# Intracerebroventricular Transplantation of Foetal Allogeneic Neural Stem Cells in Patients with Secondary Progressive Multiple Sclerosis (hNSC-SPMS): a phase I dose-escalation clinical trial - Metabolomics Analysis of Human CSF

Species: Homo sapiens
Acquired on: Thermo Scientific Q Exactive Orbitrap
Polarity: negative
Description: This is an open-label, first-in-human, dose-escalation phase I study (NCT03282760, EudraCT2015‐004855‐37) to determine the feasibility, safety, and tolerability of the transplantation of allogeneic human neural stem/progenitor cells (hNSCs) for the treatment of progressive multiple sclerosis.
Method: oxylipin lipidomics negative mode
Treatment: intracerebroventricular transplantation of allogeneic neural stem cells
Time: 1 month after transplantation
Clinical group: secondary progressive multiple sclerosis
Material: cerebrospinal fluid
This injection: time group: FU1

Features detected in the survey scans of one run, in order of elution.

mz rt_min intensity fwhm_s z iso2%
167.1068 2.22 3.1e4 5 - -
181.0863 2.22 2.2e4 32 - -
267.1239 2.22 2.1e4 17 - -
257.1032 2.23 5.3e4 21 - -
153.0911 2.23 3.9e4 21 - -
275.1505 2.23 3.2e4 5 - -
283.1189 2.23 2.2e4 25 - -
500.0903 2.23 3.5e4 94 - -
282.1325 2.24 2.7e4 2 - -
311.1500 2.24 2.3e4 24 - -
214.1445 2.24 2.8e5 3 1 -
539.2499 2.24 1.6e5 3 1 -
157.0972 2.24 3.9e4 90 - -
273.1352 2.24 3.7e4 66 - -
316.9481 2.24 2.6e4 61 - -
341.1604 2.24 2.3e4 24 - -
234.9110 2.24 2.0e4 71 - -
301.1661 2.24 1.9e4 29 - -
225.9151 2.24 1.9e4 6 - -
187.0969 2.25 2.4e5 15 - -
279.0127 2.25 7.2e4 3 - -
291.0160 2.25 7.0e4 3 - -
296.9587 2.25 6.4e4 2 - -
331.9242 2.25 5.3e4 3 - -
285.0034 2.25 3.7e4 2 - -
168.0294 2.25 3.5e4 3 - -
459.9991 2.25 3.4e4 2 - -
145.9297 2.25 2.8e4 47 - -
333.9333 2.25 2.7e4 2 - -
331.0709 2.25 2.7e4 2 - -
172.1051 2.25 2.7e4 15 - -
335.9608 2.25 2.3e4 3 - -
385.1869 2.25 2.3e4 19 - -
216.9662 2.25 2.2e4 66 - -
263.0087 2.25 2.0e4 21 - -
277.0157 2.26 1.6e5 3 - -
242.0376 2.26 1.5e5 3 - -
339.9558 2.26 1.4e5 3 - -
226.0064 2.26 1.4e5 3 - -
329.9272 2.26 1.4e5 3 - -
535.9966 2.26 1.3e5 2 1 23
243.0355 2.26 1.3e5 3 - -
287.0446 2.26 1.3e5 2 - -
227.0041 2.26 1.1e5 3 - -
343.9618 2.26 9.1e4 3 - -
240.0635 2.26 7.7e4 22 - -
498.0934 2.26 7.3e4 86 - -
223.3745 2.26 6.8e4 4 - -
340.9646 2.26 6.0e4 2 - -
311.0027 2.26 5.6e4 3 - -
485.9777 2.26 5.4e4 3 - -
309.0140 2.26 4.9e4 3 - -
573.1091 2.26 4.3e4 88 - -
125.0960 2.26 3.6e4 14 - -
298.9540 2.26 3.6e4 2 - -
331.0089 2.26 3.4e4 2 - -
297.9564 2.26 3.1e4 3 - -
365.9036 2.26 3.0e4 3 - -
324.9917 2.26 2.9e4 2 - -
507.9595 2.26 2.7e4 1 - -
342.9642 2.26 2.7e4 1 - -
567.0884 2.26 2.5e4 89 - -
283.0864 2.26 2.4e4 3 - -
372.0658 2.26 2.3e4 86 - -
154.9952 2.26 2.3e4 58 - -
323.9615 2.26 2.3e4 2 - -
278.0148 2.26 2.2e4 1 - -
343.1762 2.26 2.1e4 23 - -
200.8804 2.26 2.1e4 72 - -
510.1192 2.26 1.2e5 147 - -
645.1307 2.26 3.3e4 90 1 84
299.1137 2.26 2.3e4 5 - -
371.1710 2.26 1.9e4 24 - -
222.6794 2.27 6.5e4 3 - -
551.1480 2.27 4.5e4 85 - -
148.9791 2.27 3.5e4 69 - -
375.1661 2.27 3.3e4 3 - -
188.1001 2.27 2.4e4 16 - -
171.1018 2.28 2.5e5 19 - -
209.0788 2.28 5.4e4 13 - -
150.0009 2.28 3.5e4 3 - -
185.0421 2.28 2.8e4 68 - -
184.0972 2.28 2.2e4 12 - -
339.1446 2.28 2.0e4 4 - -
239.0901 2.29 3.6e4 15 - -
209.0937 2.30 2.4e4 15 - -
153.0547 2.30 2.1e4 8 - -
118.9255 2.31 6.3e4 3 - -
145.0859 2.31 6.0e4 55 - -
259.0827 2.31 4.7e4 7 - -
204.9660 2.31 2.4e4 90 - -
315.0830 2.31 2.1e4 2 - -
419.0511 2.31 2.0e4 88 - -
277.0932 2.31 2.0e4 3 - -
297.0751 2.32 2.1e5 3 - -
299.0720 2.32 8.6e4 3 - -
364.0215 2.32 8.0e4 3 - -
150.9877 2.32 7.0e4 3 - -
406.0207 2.32 6.2e4 3 - -
361.0234 2.32 5.9e4 3 - -
